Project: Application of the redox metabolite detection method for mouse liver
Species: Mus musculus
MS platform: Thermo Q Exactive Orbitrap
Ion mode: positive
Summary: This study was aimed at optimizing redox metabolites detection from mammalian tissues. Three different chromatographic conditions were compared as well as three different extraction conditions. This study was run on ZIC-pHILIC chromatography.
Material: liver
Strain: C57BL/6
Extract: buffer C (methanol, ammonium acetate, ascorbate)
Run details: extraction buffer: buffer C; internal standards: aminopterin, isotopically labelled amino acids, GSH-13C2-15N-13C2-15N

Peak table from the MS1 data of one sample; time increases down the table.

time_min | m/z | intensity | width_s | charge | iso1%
19.70 | 221.111 | 2.5e4 | 57 | - | -
19.72 | 530.829 | 1.8e5 | 38 | - | -
19.72 | 720.776 | 1.1e5 | 36 | - | -
19.72 | 782.774 | 8.2e4 | 35 | - | -
19.72 | 698.766 | 7.8e4 | 36 | - | -
19.72 | 742.757 | 6.3e4 | 36 | - | -
19.72 | 791.793 | 5.2e4 | 30 | - | -
19.72 | 526.883 | 5.0e4 | 38 | - | -
19.72 | 632.847 | 4.7e4 | 38 | - | -
19.72 | 447.850 | 4.4e4 | 35 | - | -
19.72 | 802.783 | 4.0e4 | 27 | - | -
19.72 | 716.829 | 3.7e4 | 38 | - | -
19.72 | 811.802 | 2.8e4 | 20 | - | -
19.72 | 476.198 | 2.5e4 | 15 | - | -
19.75 | 584.799 | 6.3e4 | 38 | - | -
19.75 | 212.033 | 4.9e4 | 33 | - | -
19.75 | 718.802 | 4.7e4 | 30 | - | -
19.75 | 727.820 | 4.5e4 | 27 | - | -
19.75 | 870.701 | 4.3e4 | 29 | - | -
19.75 | 740.785 | 3.9e4 | 29 | - | -
19.75 | 131.162 | 2.8e4 | 77 | - | -
19.75 | 276.914 | 2.6e4 | 38 | - | -
19.75 | 689.772 | 2.4e4 | 23 | - | -
19.75 | 838.717 | 2.3e4 | 20 | - | -
19.77 | 314.902 | 1.8e5 | 42 | - | -
19.77 | 592.802 | 1.7e5 | 38 | - | -
19.77 | 541.820 | 1.0e5 | 32 | - | -
19.77 | 760.793 | 7.1e4 | 32 | - | -
19.77 | 484.844 | 5.5e4 | 44 | - | -
19.77 | 561.828 | 5.4e4 | 21 | - | -
19.77 | 128.959 | 5.2e4 | 24 | - | -
19.77 | 550.838 | 4.8e4 | 26 | - | -
19.77 | 199.130 | 4.1e4 | 38 | - | -
19.77 | 380.900 | 3.7e4 | 41 | - | -
19.77 | 875.774 | 3.5e4 | 26 | - | -
19.77 | 626.789 | 3.3e4 | 29 | - | -
19.77 | 332.331 | 2.7e4 | 47 | - | -
19.77 | 773.755 | 2.7e4 | 15 | - | -
19.80 | 614.811 | 1.5e5 | 36 | - | -
19.80 | 252.928 | 1.5e5 | 44 | - | -
